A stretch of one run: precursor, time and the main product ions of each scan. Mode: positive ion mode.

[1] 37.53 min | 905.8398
strong (>30%): 871.1285 885.1729
medium (5-30%): 248.8918 872.3074 886.1175 887.4810 903.1821
weak (<5%): 249.9645 340.8685

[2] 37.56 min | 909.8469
strong (>30%): 362.8930 637.0954
medium (5-30%): 890.8807
weak (<5%): 891.7251

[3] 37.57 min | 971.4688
strong (>30%): 340.9542 587.3746 612.6500 939.2505 952.3128 953.2834
medium (5-30%): 249.0146 330.8425 588.3622 937.2334 940.2317 951.2394 954.3082 969.2757

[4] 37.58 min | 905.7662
strong (>30%): 871.2042 885.1982 886.2568
medium (5-30%): 248.8697 341.0046 872.2354 887.1177 903.3823
weak (<5%): 250.0863 251.0428 735.2515

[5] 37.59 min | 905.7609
strong (>30%): 885.2089
medium (5-30%): 248.9591 871.1758 871.9927 886.1304 887.2007 903.4233

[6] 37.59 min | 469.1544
strong (>30%): 383.9374
medium (5-30%): 249.0339 338.0962 385.0970 451.0450
weak (<5%): 422.1057 430.9102

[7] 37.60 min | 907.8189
strong (>30%): 340.8165 614.5358 888.9709
medium (5-30%): 615.7512 887.0747 888.0349
weak (<5%): 890.3000 905.3198

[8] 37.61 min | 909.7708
strong (>30%): 362.8621 637.0912
medium (5-30%): 890.6290
weak (<5%): 616.9329 891.6368

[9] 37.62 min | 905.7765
strong (>30%): 871.2349 885.2062
medium (5-30%): 248.9774 340.9078 614.5322 872.1617 886.1462 887.0166
weak (<5%): 888.5088

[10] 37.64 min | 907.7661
strong (>30%): 340.8372 614.7109 888.7565
medium (5-30%): 613.9067 615.8105 887.8609 889.9026
weak (<5%): 322.8781 906.0327

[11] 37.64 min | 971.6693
strong (>30%): 248.8655 340.8415 587.3819 612.6301 939.2136 951.2327 952.5549 953.3311 954.2191
medium (5-30%): 588.3798 613.8062 937.2868 951.9474 969.2762

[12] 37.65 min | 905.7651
strong (>30%): 871.2723 885.1724
medium (5-30%): 248.9677 340.9755 872.3187 886.1600 887.1690

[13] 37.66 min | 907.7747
strong (>30%): 340.8456 614.7126 888.5422
medium (5-30%): 341.9802 614.0151 615.6405 887.7433 889.7609

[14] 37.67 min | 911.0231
strong (>30%): 362.9259 637.0210
medium (5-30%): 638.0026

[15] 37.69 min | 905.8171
strong (>30%): 871.1928 885.1945 886.2166
medium (5-30%): 248.8824 249.8261 340.9386 614.6445 872.2823 887.1918 888.4858 903.1628

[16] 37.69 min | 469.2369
strong (>30%): 383.9542
medium (5-30%): 248.9860 338.1288 385.0602 430.8244 450.9782
weak (<5%): 432.9499

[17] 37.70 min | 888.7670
strong (>30%): 340.9438 549.3437 869.4966 871.3647 886.2176
medium (5-30%): 248.7561 304.8479 309.0798 322.9123 339.1923 505.0978 613.0211 675.7478 693.2226

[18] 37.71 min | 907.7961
strong (>30%): 340.8271 614.8006 888.5457
medium (5-30%): 614.2002 615.8162 887.1544 889.7480

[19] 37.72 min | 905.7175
strong (>30%): 871.2322 885.2565
medium (5-30%): 248.9498 250.8955 614.6998 872.1762 886.2374 887.1677 903.4890
weak (<5%): 605.6393 735.2950 870.2844

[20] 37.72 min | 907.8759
strong (>30%): 340.9261 614.6614 888.5403
medium (5-30%): 341.9710 614.0591 615.8616 887.4736 889.6492

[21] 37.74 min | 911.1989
strong (>30%): 362.9269 637.0283
medium (5-30%): 638.0439

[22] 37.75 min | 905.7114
strong (>30%): 871.2337 885.3230 886.2485
medium (5-30%): 248.9013 251.0704 340.7960 614.6158 870.5461 872.2128 884.7151 887.3486 888.2739 889.0065
weak (<5%): 728.9059

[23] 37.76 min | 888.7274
strong (>30%): 304.9672 322.7193 340.9066 549.2502 869.4744 871.4380 886.5249
medium (5-30%): 249.0066 591.5018 611.9778 785.8832 853.4346 868.1223 870.4175

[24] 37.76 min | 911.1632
strong (>30%): 362.8263 637.0338
medium (5-30%): 637.9979

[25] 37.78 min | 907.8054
strong (>30%): 340.8079 614.6027 888.7451
medium (5-30%): 887.5706

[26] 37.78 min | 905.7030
strong (>30%): 871.3232 885.2310
medium (5-30%): 248.9343 341.0054 614.7545 870.6939 872.1910 886.1514 887.1251
weak (<5%): 603.3714 888.3262 903.3428

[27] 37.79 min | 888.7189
strong (>30%): 340.9584 549.2260 871.3979
medium (5-30%): 248.8938 290.9897 304.9471 308.9249 322.9625 614.6578 785.2328 798.9205 869.0840 870.1176 886.3065

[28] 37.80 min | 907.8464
strong (>30%): 340.8728 614.6590 888.6316
medium (5-30%): 615.7404 887.8704 889.6832

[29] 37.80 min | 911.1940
strong (>30%): 362.7885 636.9809
medium (5-30%): 637.9759

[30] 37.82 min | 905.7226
strong (>30%): 871.2786 885.2344 886.1909
medium (5-30%): 248.8885 249.8970 340.8454 872.2326 887.1364 888.3484 903.1247
weak (<5%): 250.8819 614.6379 904.0467

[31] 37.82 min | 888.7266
strong (>30%): 304.9526 340.8899 549.0853 871.0589
medium (5-30%): 248.8490 287.2434 290.8462 308.9903 322.8947 589.4869 605.1572 851.5230 852.8859 870.2020

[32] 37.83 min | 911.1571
strong (>30%): 362.8988 637.0192
medium (5-30%): 638.0475

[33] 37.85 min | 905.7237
strong (>30%): 871.2578 885.1848 886.2119
medium (5-30%): 248.9130 250.9748 340.8959 614.8256 854.7036 870.4975 872.1655 887.3516 888.4792 889.3537
weak (<5%): 872.8681

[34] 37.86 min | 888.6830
strong (>30%): 304.9494 322.9188 340.7604 549.5626 871.0068
medium (5-30%): 249.0133 290.9470 407.2844 548.9075 669.2029 791.3810 829.5574 869.3728 886.3266

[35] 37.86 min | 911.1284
strong (>30%): 362.9045 637.0601
medium (5-30%): 638.0511

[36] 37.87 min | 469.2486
strong (>30%): 383.9813
medium (5-30%): 248.9043 338.1849 385.0862 450.9230

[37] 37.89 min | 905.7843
strong (>30%): 871.2307 885.2435 886.2732
medium (5-30%): 248.8097 340.8736 614.2233 614.8668 872.2664 887.5081 888.3015 889.3232 903.3849
weak (<5%): 605.3304 869.3207

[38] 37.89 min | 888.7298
strong (>30%): 340.8976 549.3040
medium (5-30%): 187.0126 248.9272 304.8622 322.8826 441.0580 675.0197 804.7834 826.8223 854.1288 869.4095 871.1653 886.5598

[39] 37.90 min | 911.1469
strong (>30%): 362.8394 637.0192
medium (5-30%): 637.9863

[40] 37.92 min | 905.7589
strong (>30%): 871.2236 885.2061 886.1935
medium (5-30%): 248.9412 341.0273 614.9188 872.1833 887.2040 888.3686 903.4321
weak (<5%): 604.2061 614.2277

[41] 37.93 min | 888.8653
strong (>30%): 340.8876 549.1746
medium (5-30%): 187.0276 216.9547 248.8085 290.9464 304.9102 322.9504 590.4702 703.4226 870.6030 871.3185 886.4456 887.2268

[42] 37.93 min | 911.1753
strong (>30%): 362.8968 637.0161
medium (5-30%): 638.0283

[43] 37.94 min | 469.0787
strong (>30%): 384.0167
medium (5-30%): 249.0346 338.1991 385.0990 430.7743 451.1075
weak (<5%): 432.9075 448.9200 450.2999

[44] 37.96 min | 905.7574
strong (>30%): 871.1230 885.1808
medium (5-30%): 249.0236 340.8451 605.3901 614.5654 635.3479 872.3088 886.1316 887.2026 888.1716 888.8328 903.1619
weak (<5%): 868.8532

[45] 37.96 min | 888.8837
strong (>30%): 304.9764 340.9056 549.4068
medium (5-30%): 248.8869 309.0089 322.9148 614.9445 703.2134 857.2253 871.2461 887.3130
weak (<5%): 230.9374 349.2911 804.6443

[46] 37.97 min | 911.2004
strong (>30%): 362.8237 637.0127
medium (5-30%): 637.9858

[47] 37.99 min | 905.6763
strong (>30%): 871.1210 885.2518
medium (5-30%): 248.8822 249.9098 250.8751 340.8760 614.6387 872.1689 884.4177 886.2349 887.1432 888.9265 903.1755
weak (<5%): 887.8325

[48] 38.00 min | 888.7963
strong (>30%): 340.9558 549.3994
medium (5-30%): 230.9747 248.9068 291.0196 305.0744 309.0726 322.9429 614.3810 615.0380 703.1031 871.1395 886.5141 887.2114

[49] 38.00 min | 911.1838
strong (>30%): 362.9393 636.9566
medium (5-30%): 638.0204

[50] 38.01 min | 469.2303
strong (>30%): 384.0653
medium (5-30%): 249.0028 338.2505 385.1737 430.8734 432.9752 451.0286
weak (<5%): 448.9476 449.9937

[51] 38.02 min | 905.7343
strong (>30%): 340.9240 871.3201 885.2071 886.2767
medium (5-30%): 248.8454 614.3441 615.0699 872.3764 887.0701 888.2287 889.1878 903.4172
weak (<5%): 607.8436

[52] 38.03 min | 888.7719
strong (>30%): 340.9755 549.3107
medium (5-30%): 248.8804 304.9797 308.9614 322.9324 595.2585 614.9186 641.5005 703.2537 853.5913 870.1727 871.2581 886.3997

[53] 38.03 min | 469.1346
strong (>30%): 384.0472
medium (5-30%): 248.9594 338.2707 385.1310 430.8370 451.0125

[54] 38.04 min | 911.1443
strong (>30%): 362.7999 637.0876
medium (5-30%): 638.0267

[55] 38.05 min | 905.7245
strong (>30%): 871.1326 885.1436 886.0727
medium (5-30%): 249.0138 249.9559 250.9563 340.9701 614.4278 615.1561 872.3422 887.1528 888.2957 903.1870
weak (<5%): 889.2243

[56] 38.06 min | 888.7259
strong (>30%): 304.9696 340.9403 549.2172
medium (5-30%): 249.0168 322.9987 406.3242 614.2658 616.8918 633.2186 703.4087 827.5406 871.2532 886.6439
weak (<5%): 869.2416

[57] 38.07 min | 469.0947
strong (>30%): 383.9966
medium (5-30%): 248.9594 338.2153 385.0734 430.9796 450.8360
weak (<5%): 432.8136

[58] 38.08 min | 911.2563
strong (>30%): 362.8187 636.9711
medium (5-30%): 637.9716

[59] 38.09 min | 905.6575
strong (>30%): 871.2982 885.1963 886.2236
medium (5-30%): 248.9571 250.0699 341.0001 406.2431 603.2061 614.6066 735.1801 872.1840 887.1776 903.3076
weak (<5%): 883.3044

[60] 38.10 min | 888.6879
strong (>30%): 304.8319 340.8326 549.1530
medium (5-30%): 248.9665 322.9279 406.2651 614.7462 616.1978 617.1553 703.3602 868.9484 869.7845 870.9787 886.6248

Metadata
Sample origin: Natronocalculus amylovorans
Mass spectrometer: LTQ XL
Preparation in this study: Freeze-dried biomass extracted by modified Bligh-Dyer, redissolved in hexane:isopropanol:water, analysed by normal-phase HPLC-ion trap MS (LTQ XL).
Setting: hypersaline lake isolate
Material: archaeal biomass lipid extract
Project: Lipidome of archaea From Hypersaline Lakes2
MassIVE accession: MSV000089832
